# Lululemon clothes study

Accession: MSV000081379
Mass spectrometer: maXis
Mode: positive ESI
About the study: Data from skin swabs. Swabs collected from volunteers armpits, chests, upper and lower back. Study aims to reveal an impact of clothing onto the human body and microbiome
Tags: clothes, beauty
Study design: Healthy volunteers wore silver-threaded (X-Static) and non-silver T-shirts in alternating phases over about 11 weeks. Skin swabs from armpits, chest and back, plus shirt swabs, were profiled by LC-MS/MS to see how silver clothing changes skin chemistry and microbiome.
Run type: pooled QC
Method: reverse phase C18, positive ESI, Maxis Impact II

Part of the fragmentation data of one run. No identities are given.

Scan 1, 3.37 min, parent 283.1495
121.061	175
139.067	175
159.120	211
223.133	180
227.146	265
239.116	180
265.148	180
266.148	223
266.226	187
283.153	999

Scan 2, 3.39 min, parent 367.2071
124.075	94
226.159	97
251.125	380
309.168	159
315.161	116
349.118	133
349.201	133
365.140	114
365.198	125
367.210	999

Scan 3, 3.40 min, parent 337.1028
103.077	313
113.059	304
174.010	287
223.061	330
235.126	295
303.127	321
315.688	304
321.115	348
335.182	573
337.106	999

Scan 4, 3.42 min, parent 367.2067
167.069	170
177.084	160
205.147	245
251.126	380
252.123	155
345.048	160
347.180	160
349.197	225
365.198	889
367.209	999

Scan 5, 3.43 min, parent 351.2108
169.104	117
235.095	221
265.190	129
293.140	138
333.141	123
333.202	120
345.929	117
349.167	191
349.198	150
351.214	999

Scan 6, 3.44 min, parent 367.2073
89.062	288
123.038	304
205.118	296
251.121	344
279.159	320
286.106	288
309.172	320
350.876	328
365.192	703
367.209	999

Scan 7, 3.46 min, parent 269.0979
123.116	61
142.066	84
174.068	69
191.105	59
229.275	63
247.092	65
251.081	59
251.109	52
266.131	76
269.101	999

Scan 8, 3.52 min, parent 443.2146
89.060	653
103.074	999
133.085	749
147.099	346
157.019	330
242.084	362
259.080	306
273.076	282
329.123	540
329.176	282

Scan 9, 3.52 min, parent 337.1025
123.111	113
176.074	113
181.986	113
202.968	113
238.125	124
277.100	117
283.156	120
285.190	117
335.183	160
337.106	999

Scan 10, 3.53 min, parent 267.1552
162.963	275
195.099	238
220.132	247
225.079	293
239.085	312
247.086	247
250.151	266
251.109	238
257.096	266
267.155	999

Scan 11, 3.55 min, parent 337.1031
86.097	317
99.043	396
152.070	297
221.212	287
249.163	287
251.094	327
291.164	307
307.159	356
335.183	564
337.104	999

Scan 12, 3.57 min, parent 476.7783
181.060	324
188.111	459
234.114	297
266.011	324
306.091	360
321.152	333
323.047	396
416.267	306
475.224	999
475.276	324

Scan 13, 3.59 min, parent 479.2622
133.095	302
134.089	356
194.043	318
280.171	287
297.144	418
317.115	287
365.654	294
477.231	364
477.245	356
479.260	999

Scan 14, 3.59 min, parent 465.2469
103.074	605
107.048	424
283.171	656
307.168	999
308.173	565
317.111	626
331.171	555
350.179	434
351.177	464
465.245	868

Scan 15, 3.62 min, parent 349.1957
99.079	284
101.061	211
196.095	241
205.084	233
298.116	248
313.170	211
337.063	219
347.148	328
347.187	248
349.197	999

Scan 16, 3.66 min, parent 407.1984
152.063	280
161.135	320
167.074	296
197.078	280
249.106	440
251.126	855
342.149	344
405.180	863
405.245	312
407.201	999

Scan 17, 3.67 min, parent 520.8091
103.065	642
169.044	485
177.113	528
195.118	999
222.069	514
249.111	614
337.070	514
357.204	614
365.091	557
475.081	514

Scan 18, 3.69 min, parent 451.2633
191.132	270
249.107	418
251.121	401
296.032	270
296.152	262
307.985	352
337.166	303
425.158	303
449.223	524
451.268	999

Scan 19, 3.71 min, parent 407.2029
181.079	178
193.015	178
217.087	200
251.125	222
305.966	194
334.858	189
348.072	194
361.175	300
373.194	216
407.201	999

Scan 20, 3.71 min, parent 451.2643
101.059	165
227.139	185
233.081	165
235.095	170
247.152	185
297.089	170
329.020	185
373.153	175
405.260	210
451.266	999

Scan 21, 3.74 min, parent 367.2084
107.082	305
119.084	305
141.132	324
165.081	333
195.101	943
226.028	370
267.159	379
365.137	851
365.168	351
367.210	999

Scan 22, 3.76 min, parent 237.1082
135.027	646
163.114	999
172.072	264
179.104	823
191.062	441
215.094	970
220.830	735
230.940	558

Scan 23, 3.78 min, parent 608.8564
172.108	492
265.148	999
299.115	619
313.054	535
367.207	647
398.964	506
575.209	506
598.378	816
607.220	957
608.863	549

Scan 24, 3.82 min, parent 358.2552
95.086	127
104.106	106
151.148	77
162.021	98
179.050	80
180.053	58
184.074	122
197.154	91
356.242	95
358.259	999

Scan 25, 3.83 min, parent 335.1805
105.069	136
147.080	116
162.019	95
165.129	136
196.040	95
234.041	136
234.190	112
277.140	106
322.111	99
335.183	999

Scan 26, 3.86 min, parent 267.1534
97.960	359
99.041	228
185.086	263
217.094	228
239.033	210
243.096	184
245.103	184
249.148	202
255.057	228
267.152	999

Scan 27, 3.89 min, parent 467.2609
89.064	281
103.074	264
193.118	322
239.090	371
265.148	396
273.143	264
309.169	339
420.970	289
465.246	999
467.265	966

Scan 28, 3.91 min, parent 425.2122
123.040	140
149.057	117
149.096	140
208.096	140
223.008	120
279.133	120
407.253	117
423.193	216
423.237	216
425.215	999

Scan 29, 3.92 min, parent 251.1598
97.101	66
129.082	61
145.084	64
150.063	82
173.134	71
228.965	69
234.949	82
240.112	82
245.967	110
251.162	999

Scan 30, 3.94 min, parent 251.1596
93.064	693
123.041	571
125.096	672
160.986	632
169.119	999
213.045	611
216.941	448
227.109	693
233.118	489
241.106	652

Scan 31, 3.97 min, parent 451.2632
211.137	215
265.129	228
279.139	215
335.182	272
375.307	215
393.219	341
420.136	215
434.175	228
449.252	455
451.267	999

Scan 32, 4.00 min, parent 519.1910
135.092	135
153.089	135
154.157	159
289.066	159
319.181	143
335.183	175
481.288	139
498.505	143
507.674	159
519.195	999

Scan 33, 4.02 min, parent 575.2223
231.049	199
251.090	186
251.163	192
261.110	906
335.179	316
337.105	999
337.156	211
337.203	552
365.134	391
515.100	192

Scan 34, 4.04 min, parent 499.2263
261.111	999
261.229	74
262.114	168
282.041	68
356.238	72
443.141	88
444.322	78
464.119	74
465.144	88
467.266	74

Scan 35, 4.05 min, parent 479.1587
164.919	359
271.205	367
327.163	375
407.125	570
425.120	351
427.113	367
443.140	999
444.146	375
461.155	507
479.159	874

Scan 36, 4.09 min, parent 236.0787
100.993	159
151.116	125
155.076	155
156.076	134
159.067	155
163.033	129
167.111	181
173.095	134
214.089	211
236.081	999

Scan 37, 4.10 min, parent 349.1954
109.109	197
125.061	174
161.085	161
183.115	174
241.150	168
247.262	215
282.925	185
285.070	180
291.120	197
349.198	999

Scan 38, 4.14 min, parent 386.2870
91.056	94
97.099	79
101.097	89
111.111	109
123.125	84
189.168	146
208.179	82
251.113	87
367.967	84
386.288	999

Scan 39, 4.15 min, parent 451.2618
200.087	333
209.157	368
280.149	324
335.178	333
355.172	315
363.221	289
433.258	526
435.268	412
449.193	324
449.257	999

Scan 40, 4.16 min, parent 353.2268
123.076	134
139.077	134
139.119	130
163.073	147
163.108	134
183.116	125
184.125	125
196.176	125
351.219	195
353.230	999

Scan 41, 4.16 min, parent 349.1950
125.099	683
135.115	658
150.151	658
213.145	999
279.105	877
290.987	658
319.101	853
332.218	780
339.851	756
344.079	780

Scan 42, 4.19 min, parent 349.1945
125.094	749
169.101	874
175.031	650
195.112	675
233.115	899
249.138	749
295.224	999
310.129	799
329.884	749
347.174	949

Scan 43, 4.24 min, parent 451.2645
129.089	143
133.094	175
139.052	171
147.104	135
309.183	184
347.170	143
434.196	143
449.217	179
449.248	453
451.268	999

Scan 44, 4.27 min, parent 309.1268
125.064	738
197.042	619
205.124	619
217.146	619
224.820	999
228.110	666
235.130	785
242.075	714
290.167	642
298.162	738

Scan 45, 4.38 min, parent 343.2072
123.076	122
147.116	131
214.094	118
239.055	167
256.082	149
263.087	118
280.228	122
286.096	145
306.183	167
343.209	999

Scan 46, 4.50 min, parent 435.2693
95.084	98
165.058	90
196.107	90
249.062	95
269.168	114
391.145	93
391.280	117
395.827	114
433.253	278
435.273	999

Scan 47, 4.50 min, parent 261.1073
113.059	999
113.112	98
114.063	177
115.067	98
165.047	73
176.118	79
233.063	114
243.102	89
255.050	85
261.109	145

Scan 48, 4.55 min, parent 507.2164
139.048	148
203.093	179
265.105	999
265.142	143
266.102	242
416.214	143
443.151	179
471.126	161
505.277	161
505.307	197

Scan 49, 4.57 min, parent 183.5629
89.945	342
100.990	398
124.990	444
125.987	333
143.000	721
145.016	398
161.011	675
163.033	324
172.056	999
179.021	934

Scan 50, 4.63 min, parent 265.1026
153.093	109
229.050	92
229.113	71
229.164	105
230.121	143
231.137	84
245.159	139
247.177	113
265.105	999

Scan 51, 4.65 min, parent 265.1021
95.049	93
109.032	112
161.022	105
167.067	108
167.110	93
179.098	112
184.074	116
223.025	120
224.136	105
265.105	999

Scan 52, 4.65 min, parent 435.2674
97.065	180
153.051	153
179.080	185
205.058	175
232.750	149
414.145	162
432.890	144
433.218	144
433.265	189
435.270	999

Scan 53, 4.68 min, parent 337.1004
93.056	157
204.879	208
276.904	157
289.128	202
291.201	163
293.896	208
314.991	225
326.921	180
335.220	522
337.105	999

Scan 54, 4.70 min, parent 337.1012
139.110	673
147.082	760
196.060	608
234.867	651
245.068	739
261.065	630
291.168	869
305.162	651
328.689	739
335.226	999

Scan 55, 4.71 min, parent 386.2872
85.028	65
103.040	48
109.099	55
189.137	45
204.115	40
207.176	42
309.212	43
330.887	39
348.188	40
386.290	999

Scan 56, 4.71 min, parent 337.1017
137.088	700
151.099	649
165.093	675
185.043	725
203.917	774
211.129	849
245.062	900
263.067	925
296.136	725
309.124	999

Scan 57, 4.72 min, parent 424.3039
179.053	280
219.061	230
223.100	237
233.079	288
233.152	374
277.183	309
365.240	251
408.209	251
422.257	259
424.304	999

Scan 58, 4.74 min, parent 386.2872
95.085	289
112.081	149
165.167	149
189.167	140
227.053	131
300.087	163
328.017	145
334.880	163
365.693	167
386.290	999

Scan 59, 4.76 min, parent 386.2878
83.082	170
109.068	194
109.101	200
183.167	294
230.106	223
286.983	212
327.210	188
383.149	188
384.284	182
386.291	999

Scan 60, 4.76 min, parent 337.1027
137.095	146
163.035	203
164.107	198
191.042	234
218.090	177
236.098	156
285.009	208
291.195	151
298.151	182
337.103	999

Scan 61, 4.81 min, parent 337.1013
184.017	205
203.141	205
236.132	233
239.125	267
277.103	226
292.045	205
306.075	226
327.120	226
335.180	253
337.106	999

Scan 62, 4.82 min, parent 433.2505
81.070	121
102.055	115
137.095	123
267.169	118
322.132	112
358.916	112
409.244	123
414.299	198
431.245	290
433.256	999

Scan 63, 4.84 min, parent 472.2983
179.093	199
197.137	204
246.145	199
249.157	209
272.153	179
323.184	189
341.178	170
351.175	184
432.082	218
472.305	999

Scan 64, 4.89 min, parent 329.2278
98.986	999
165.080	281
174.994	509
177.090	300
244.075	400
251.002	409
252.994	863
261.039	291
327.675	318
329.231	663

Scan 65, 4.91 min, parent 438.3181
99.081	232
111.080	145
135.116	112
162.136	145
163.114	109
226.126	119
309.025	112
360.880	127
409.659	145
438.323	999

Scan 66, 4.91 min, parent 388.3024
85.028	122
137.057	114
174.089	164
229.107	114
251.185	141
273.116	118
356.667	149
357.205	145
377.188	126
388.303	999

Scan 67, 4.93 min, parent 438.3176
99.081	210
121.098	154
161.133	154
163.037	149
189.117	154
313.202	159
322.028	154
367.203	154
380.244	164
438.321	999

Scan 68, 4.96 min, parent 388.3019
99.045	118
179.034	122
186.127	118
201.046	141
276.152	149
311.218	141
316.820	114
345.173	153
369.247	156
388.303	999

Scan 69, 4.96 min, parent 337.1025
104.060	256
230.934	264
267.120	264
273.056	256
276.149	256
290.905	248
291.153	305
306.907	272
335.214	264
337.102	999

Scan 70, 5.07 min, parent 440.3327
95.086	166
131.078	105
135.115	109
144.107	134
147.114	105
267.130	124
280.236	112
394.129	124
420.847	115
440.338	999

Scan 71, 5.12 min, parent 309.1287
125.095	114
131.085	136
203.175	102
219.143	99
227.056	111
245.067	148
246.076	93
263.085	186
279.155	133
309.130	999

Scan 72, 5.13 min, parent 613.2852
145.103	272
227.125	333
245.138	272
415.155	379
422.888	303
454.878	272
515.263	303
611.313	454
611.349	348
613.288	999

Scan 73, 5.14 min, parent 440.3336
163.111	256
272.888	224
302.087	211
340.321	224
349.195	218
363.147	237
417.133	230
431.204	211
438.322	230
440.335	999

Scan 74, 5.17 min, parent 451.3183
205.078	235
211.209	221
262.102	215
268.262	999
269.266	610
292.170	315
302.094	275
391.024	221
449.255	282
451.314	530

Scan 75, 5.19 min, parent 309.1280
99.075	852
123.081	852
147.118	911
151.148	705
161.103	734
163.025	705
165.091	764
224.092	734
289.135	999
291.269	764

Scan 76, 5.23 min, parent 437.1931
249.084	206
283.082	212
338.938	219
339.187	225
356.204	206
373.246	200
399.728	219
434.806	212
435.278	999
437.196	231

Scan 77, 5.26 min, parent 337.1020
99.041	170
227.127	170
230.919	226
235.080	201
240.204	151
284.118	176
321.193	157
327.166	251
335.221	609
337.102	999

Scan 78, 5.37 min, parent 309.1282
105.031	143
109.099	135
183.173	130
187.115	117
212.105	109
233.152	96
273.195	104
280.148	165
291.205	100
309.131	999

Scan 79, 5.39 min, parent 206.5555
100.987	122
105.033	999
106.036	107
160.994	201
177.039	100
179.002	268
195.046	180
195.959	110
197.013	451
198.012	149

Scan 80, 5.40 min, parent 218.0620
104.864	79
105.033	999
106.038	72
160.988	224
179.002	90
195.047	156
196.052	93
197.011	325
215.025	393
216.026	75

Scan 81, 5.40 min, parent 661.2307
239.131	260
257.141	163
275.153	176
276.158	78
293.160	120
365.131	268
366.131	200
383.138	191
553.254	205
661.238	999

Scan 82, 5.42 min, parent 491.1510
106.035	56
149.059	193
160.990	46
267.044	50
285.062	55
334.052	44
334.096	999
335.099	110
475.107	139
476.116	44

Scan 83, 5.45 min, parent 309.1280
142.939	85
143.072	87
167.098	78
179.107	65
227.131	65
260.814	82
293.163	70
298.176	116
303.748	63
309.131	999

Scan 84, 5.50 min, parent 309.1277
205.098	59
235.138	59
257.023	57
258.155	55
274.982	81
278.088	67
280.211	67
293.148	69
307.033	57
309.131	999

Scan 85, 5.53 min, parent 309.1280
117.088	83
194.126	86
204.044	94
225.082	117
249.172	103
258.029	89
293.083	83
307.162	94
307.217	83
309.130	999

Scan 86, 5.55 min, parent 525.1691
106.054	86
209.119	92
229.197	89
277.136	89
301.033	86
334.217	89
385.108	89
434.973	103
510.320	86
525.175	999

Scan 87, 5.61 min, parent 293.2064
87.055	171
93.049	213
93.066	177
141.087	183
155.995	177
207.152	165
247.037	183
271.940	286
291.209	189
293.209	999

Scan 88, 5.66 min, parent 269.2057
121.100	113
145.101	106
191.182	140
217.193	166
233.182	121
235.210	147
247.149	158
251.200	143
256.149	121
269.208	999

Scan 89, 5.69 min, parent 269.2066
95.086	269
184.098	261
209.070	207
214.919	200
216.917	200
223.019	200
233.181	146
251.201	238
267.159	161
269.206	999

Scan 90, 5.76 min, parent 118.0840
97.489	300
100.025	292
118.086	999

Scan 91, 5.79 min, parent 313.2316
109.099	226
111.071	149
162.131	137
233.115	190
269.051	149
278.285	166
301.102	149
305.208	190
311.137	161
313.235	999

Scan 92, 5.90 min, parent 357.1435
105.032	250
115.080	280
163.074	999
191.034	295
207.137	265
215.097	257
226.219	303
274.071	242
341.020	257
357.144	333

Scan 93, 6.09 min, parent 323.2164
105.033	215
179.011	278
195.035	139
207.106	187
249.147	139
255.124	173
264.208	153
265.135	139
285.288	160
323.218	999

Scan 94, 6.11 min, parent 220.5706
104.956	182
105.034	999
106.036	203
107.084	238
179.004	349
179.104	272
197.009	328
198.014	356
209.062	245
215.021	468

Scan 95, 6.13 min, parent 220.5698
105.034	999
160.977	252
163.086	311
171.037	218
179.006	302
182.008	235
197.013	453
201.185	269
209.080	353
215.025	445

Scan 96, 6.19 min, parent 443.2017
167.054	190
195.118	172
306.154	139
324.176	135
349.206	144
350.044	139
363.310	251
420.173	163
432.214	144
443.204	999

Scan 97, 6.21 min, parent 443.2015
144.931	167
363.309	352
365.142	167
371.271	206
401.175	273
419.184	179
421.166	173
437.187	285
441.263	218
443.203	999

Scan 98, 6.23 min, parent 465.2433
107.085	152
243.125	147
289.221	157
360.186	152
385.250	218
385.296	999
385.367	183
386.298	436
462.699	152
463.306	142

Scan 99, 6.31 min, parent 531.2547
171.096	115
279.236	124
333.832	115
389.258	105
453.954	108
505.702	105
516.327	105
529.316	144
529.343	105
531.259	999

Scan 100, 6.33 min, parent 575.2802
99.075	121
247.177	124
395.947	110
455.334	121
471.327	110
557.724	114
569.359	124
573.129	127
573.329	296
575.283	999

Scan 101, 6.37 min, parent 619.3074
239.084	60
287.142	94
287.945	58
313.100	60
499.357	141
500.373	71
539.364	78
617.367	89
617.421	72
619.312	999

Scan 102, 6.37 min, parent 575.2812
171.081	172
317.272	102
328.173	113
342.891	130
399.040	127
434.280	116
467.241	98
534.927	95
572.019	102
575.282	999

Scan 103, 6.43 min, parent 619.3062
111.044	136
157.089	114
217.109	114
239.078	132
265.104	111
295.127	111
413.198	125
510.749	128
585.344	139
619.311	999

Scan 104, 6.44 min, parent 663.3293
132.070	483
184.062	999
211.092	516
243.115	566
320.719	566
349.193	566
363.242	566
543.390	849
650.085	516
661.460	533

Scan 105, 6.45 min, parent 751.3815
314.377	85
372.201	145
413.207	92
434.450	115
495.885	115
607.160	92
631.445	168
733.670	92
749.502	89
751.392	999

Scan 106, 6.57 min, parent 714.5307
99.082	226
157.118	314
223.147	277
309.218	241
345.240	248
349.344	255
375.183	262
375.932	284
629.831	241
714.541	999

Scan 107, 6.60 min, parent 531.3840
89.059	233
128.154	240
183.221	200
207.134	193
221.141	266
313.219	220
365.213	253
434.694	220
460.750	213
531.384	999

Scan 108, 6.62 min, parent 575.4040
209.157	67
261.107	101
267.156	60
489.289	75
500.043	78
523.281	78
541.847	65
572.470	72
573.380	75
575.410	999

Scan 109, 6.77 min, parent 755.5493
99.079	270
115.075	200
157.122	999
175.135	171
215.162	654
273.203	210
425.209	171
426.205	169
751.517	256
752.523	355

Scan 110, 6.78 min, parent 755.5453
99.079	373
101.095	122
115.076	375
157.122	999
175.131	238
215.163	462
233.172	289
273.209	353
425.208	146
752.523	306

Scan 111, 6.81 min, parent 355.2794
123.087	101
163.149	92
230.111	111
299.348	92
321.710	95
331.303	104
332.301	101
353.109	85
353.156	123
355.280	999

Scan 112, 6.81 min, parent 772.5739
87.047	95
99.082	90
115.080	100
157.120	258
159.134	110
215.160	112
233.174	127
470.910	85
735.476	102
772.578	999

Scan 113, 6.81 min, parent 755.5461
99.082	230
115.074	149
117.089	186
157.121	999
175.134	169
215.164	386
216.164	169
233.174	227
273.205	207
752.528	230

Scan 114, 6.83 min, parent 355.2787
165.123	114
175.138	110
246.060	110
263.221	105
288.918	126
308.097	97
308.251	105
315.195	164
329.196	118
355.282	999

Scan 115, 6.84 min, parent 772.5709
157.119	728
175.130	395
234.177	419
347.151	481
413.212	370
556.378	382
641.457	358
677.472	345
768.915	345
772.575	999

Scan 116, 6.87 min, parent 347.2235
174.086	738
191.059	999
203.109	825
249.102	478
267.120	586
289.132	521
307.143	456
309.266	652
311.182	456
318.205	977

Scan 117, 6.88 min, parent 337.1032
179.106	168
200.851	292
217.041	256
275.193	212
293.114	186
301.174	195
311.210	265
313.145	362
315.151	177
337.104	999

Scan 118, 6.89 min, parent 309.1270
122.031	57
142.075	96
157.121	69
218.860	54
237.876	93
265.161	45
290.834	81
303.175	69
307.225	78
309.130	999
